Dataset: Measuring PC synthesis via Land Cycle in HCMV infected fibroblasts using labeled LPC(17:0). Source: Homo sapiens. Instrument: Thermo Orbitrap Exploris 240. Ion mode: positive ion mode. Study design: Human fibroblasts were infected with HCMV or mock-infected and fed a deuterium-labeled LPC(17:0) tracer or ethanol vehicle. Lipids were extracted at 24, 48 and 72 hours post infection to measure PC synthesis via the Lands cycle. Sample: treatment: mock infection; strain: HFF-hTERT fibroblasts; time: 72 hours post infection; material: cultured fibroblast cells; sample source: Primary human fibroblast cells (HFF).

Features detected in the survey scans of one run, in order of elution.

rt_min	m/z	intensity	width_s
1.64	904.3509	1.3e5	20
1.64	1318.0487	6.9e4	18
1.64	972.2926	6.9e4	11
1.64	1372.0123	5.7e4	6
1.64	1485.9347	5.7e4	16
1.64	479.0497	5.7e4	17
1.64	355.0628	5.2e4	9
1.64	695.5052	4.8e4	6
1.66	434.6907	1.5e5	29
1.66	320.0323	1.2e5	27
1.66	271.0470	8.1e4	16
1.66	700.2530	6.7e4	8
1.66	790.5029	4.5e4	5
1.67	267.0326	1.4e5	18
1.67	800.4136	8.2e4	16
1.67	277.9856	7.7e4	13
1.67	795.4583	5.8e4	5
1.67	912.3365	5.2e4	3
1.67	465.0341	4.7e4	13
1.67	1138.1809	4.5e4	9
1.67	792.4716	4.4e4	9
1.68	520.0454	1.2e5	18
1.68	793.4612	7.5e4	16
1.68	207.1016	7.2e4	22
1.68	858.3717	5.7e4	5
1.68	314.7795	5.2e4	23
1.68	786.5076	4.7e4	12
1.68	544.9753	4.2e4	4
1.68	1300.0830	4.2e4	4
1.68	797.4548	4.0e4	5
1.69	254.8237	1.6e5	26
1.69	798.4166	9.4e4	21
1.69	506.0297	7.2e4	18
1.69	1266.4252	6.7e4	11
1.69	278.9829	5.6e4	15
1.69	974.2887	5.4e4	14
1.70	292.0012	7.6e4	20
1.70	413.2663	6.3e4	13
1.70	1277.2968	5.5e4	7
1.70	338.9498	5.1e4	18
1.70	1659.8074	4.1e4	4
1.71	309.1266	1.2e5	17
1.71	470.9021	7.9e4	28
1.71	1322.0391	5.5e4	11
1.72	322.9372	1.5e5	22
1.72	548.0769	1.3e5	18
1.72	243.0159	9.7e4	20
1.72	359.0260	7.5e4	21
1.72	640.0699	7.2e4	23
1.72	425.9510	7.1e4	16
1.72	373.0414	6.9e4	21
1.72	1483.9375	6.7e4	20
1.72	308.9217	6.1e4	14
1.72	432.0981	5.2e4	14
1.72	788.5057	4.8e4	10
1.72	257.1360	4.3e4	4
1.72	269.0122	4.0e4	9
1.73	396.9197	1.4e5	23
1.73	257.0315	1.0e5	11
1.73	232.0386	9.2e4	11
1.73	802.4106	7.0e4	18
1.73	423.2143	6.6e4	26
1.73	368.9791	6.6e4	26
1.73	292.9987	6.5e4	28
1.73	810.4239	5.7e4	3
1.73	516.9437	4.6e4	21
1.73	966.3036	4.4e4	8
1.73	200.0084	4.2e4	7
1.73	439.9667	4.1e4	18
1.74	596.2002	1.6e5	12
1.74	384.2956	1.0e5	17
1.74	247.0476	7.3e4	20
1.74	309.2271	6.0e4	16
1.74	225.1097	5.4e4	15
1.74	1326.0352	5.2e4	8
1.74	792.4267	5.0e4	13
1.75	397.0105	8.9e4	20
1.75	217.1071	8.3e4	8
1.75	331.2091	6.3e4	9
1.75	1275.3737	6.2e4	7
1.75	216.9227	5.8e4	17
1.75	404.2069	5.8e4	19
1.75	768.6125	5.6e4	8
1.75	1078.2262	4.9e4	4
1.75	227.1254	4.3e4	6
1.76	295.0639	3.6e5	14
1.76	410.9354	2.4e5	23
1.76	447.2929	1.9e5	9
1.76	248.9549	1.7e5	28
1.76	215.0402	1.6e5	19
1.76	431.0950	1.6e5	17
1.76	266.1726	1.5e5	15
1.76	534.0612	1.2e5	20
1.76	488.1101	1.2e5	16
1.76	321.0300	1.1e5	16
1.76	334.0484	1.1e5	12
1.76	246.0501	1.1e5	17
1.76	229.0002	1.1e5	21
1.76	484.9178	8.9e4	27
1.76	474.0946	8.5e4	16
1.76	498.9333	6.9e4	21
1.76	290.9111	6.5e4	9
1.76	233.0784	6.2e4	12
1.76	493.0656	6.0e4	15
1.76	791.4639	5.7e4	20
1.76	530.9595	5.4e4	20
1.76	389.2511	5.4e4	11
1.76	342.1911	5.0e4	21
1.76	215.0214	4.8e4	21
1.76	502.9281	4.7e4	4
1.76	253.0171	4.3e4	8
1.77	226.1801	2.3e5	14
1.77	499.0240	9.8e4	23
1.77	306.0168	9.2e4	16
1.77	728.4778	7.3e4	26
1.77	259.0663	6.4e4	15
1.77	456.8864	5.8e4	28
1.77	426.9478	4.5e4	17
1.78	320.9393	6.6e4	23
1.78	365.9840	6.4e4	21
1.79	318.9423	3.7e5	26
1.79	424.9511	2.4e5	25
1.79	304.9267	1.7e5	26
1.79	261.1097	1.3e5	9
1.79	353.1166	1.0e5	26
1.79	597.2034	7.4e4	12
1.79	411.9350	6.4e4	23
1.79	700.0371	4.5e4	11
1.79	749.7518	4.4e4	7
1.80	350.9686	3.5e5	28
1.80	281.0481	1.5e5	21
1.80	438.9666	1.5e5	26
1.80	485.0085	1.4e5	16
1.80	415.0883	1.1e5	16
1.80	796.4196	8.6e4	25
1.80	452.9822	7.2e4	27
1.80	428.9459	6.9e4	32
1.80	655.0857	5.7e4	8
1.80	544.9751	5.5e4	9
1.80	305.9264	5.2e4	8
1.80	253.0683	4.6e4	9
1.80	756.7049	4.2e4	9
1.81	364.9843	2.8e5	27
1.81	262.9705	2.7e5	30
1.81	387.0570	1.5e5	20
1.81	562.0926	8.5e4	24
1.81	271.0788	7.0e4	5
1.81	294.9967	4.9e4	5
1.81	790.4736	4.6e4	4
1.81	466.9981	4.2e4	5
1.82	393.0157	2.1e5	28
1.82	425.3110	1.7e5	22
1.82	347.9733	7.5e4	24
1.82	470.0997	6.2e4	16
1.82	466.2584	4.7e4	6
1.83	1068.2161	6.2e4	19
1.84	276.9861	4.0e5	28
1.84	336.9530	2.6e5	29
1.84	201.0245	2.5e5	23
1.84	232.0344	1.9e5	26
1.84	378.9999	1.8e5	29
1.84	218.0190	1.4e5	23
1.84	439.0573	1.4e5	23
1.84	425.0417	1.3e5	22
1.84	309.0797	1.2e5	16
1.84	401.0728	1.1e5	10
1.84	349.0612	1.0e5	9
1.84	305.1595	1.0e5	10
1.84	513.0398	8.3e4	21
1.84	367.2690	8.2e4	26
1.84	453.0732	8.0e4	18
1.84	654.0858	7.9e4	15
1.84	335.0457	7.7e4	22
1.84	243.1204	5.9e4	8
1.84	486.3636	5.8e4	24
1.84	343.1153	5.7e4	10
1.84	239.1254	5.5e4	11
1.84	1277.3718	5.4e4	5
1.84	204.0033	4.8e4	15
1.84	209.1536	4.4e4	8
1.84	259.1539	4.1e4	7
1.85	483.3528	1.7e5	28
1.85	505.3348	1.4e5	6
1.85	348.0640	1.4e5	28
1.85	446.1446	1.2e5	14
1.85	470.9928	1.2e5	25
1.85	411.0262	1.2e5	20
1.85	502.1258	1.2e5	24
1.85	333.9575	1.1e5	23
1.85	382.9949	8.7e4	21
1.85	442.9616	8.7e4	23
1.85	307.0144	7.6e4	20
1.85	232.9599	6.7e4	26
1.85	594.1187	6.6e4	18
1.85	421.0468	6.5e4	14
1.85	281.1747	6.0e4	8
1.85	406.2800	6.0e4	15
1.85	348.9706	5.9e4	23
1.85	335.1852	5.9e4	18
1.85	668.1014	5.6e4	21
